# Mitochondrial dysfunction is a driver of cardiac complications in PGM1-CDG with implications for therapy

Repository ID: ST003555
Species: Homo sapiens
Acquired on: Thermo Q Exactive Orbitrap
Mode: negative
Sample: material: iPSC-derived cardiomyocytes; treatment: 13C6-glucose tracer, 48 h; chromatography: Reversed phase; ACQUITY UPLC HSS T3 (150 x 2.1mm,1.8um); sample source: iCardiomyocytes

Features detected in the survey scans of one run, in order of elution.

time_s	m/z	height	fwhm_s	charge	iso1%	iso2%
706	116.921	4.3e6	105	-	-	-
706	192.034	2.8e6	14	1	5	5
707	101.934	8.8e5	253	-	-	-
708	124.991	2.9e6	14	-	-	-
708	156.067	1.8e6	47	1	8	-
708	96.960	5.6e5	15	-	-	-
712	130.944	1.3e7	7	-	-	-
712	176.039	7.1e5	23	-	-	-
712	155.002	9.0e6	6	-	-	-
714	119.035	5.8e6	14	-	-	-
715	184.062	5.6e5	41	-	-	-
715	211.022	5.1e5	53	-	-	-
717	155.002	8.2e6	12	-	-	-
720	100.934	6.5e6	6	-	-	-
722	103.040	1.1e7	9	-	-	-
722	318.028	4.3e5	17	-	-	-
723	130.944	1.2e7	3	-	-	-
723	300.106	9.0e5	17	1	12	-
724	130.944	1.3e7	2	-	-	-
724	200.166	1.5e6	84	-	-	-
724	100.934	6.5e6	4	-	-	-
724	233.103	5.2e5	79	-	-	-
730	130.944	1.4e7	7	-	-	-
730	171.066	1.2e6	99	-	-	-
732	130.944	1.4e7	25	-	-	-
732	155.002	8.2e6	13	-	-	-
732	132.924	4.5e6	15	-	-	-
732	116.921	4.0e6	97	-	-	-
732	141.056	8.5e5	46	-	-	-
733	145.051	1.6e6	67	-	-	-
735	346.055	1.2e6	15	-	-	-
736	119.035	5.1e6	20	-	-	-
737	219.143	1.2e6	192	-	-	-
740	103.040	8.2e6	100	-	-	-
740	100.934	6.8e6	12	-	-	-
741	99.045	3.7e6	35	1	6	-
741	227.041	7.4e5	122	-	-	-
741	174.908	5.4e5	223	-	-	-
746	141.056	8.6e5	2	-	-	-
747	132.924	4.5e6	5	-	-	-
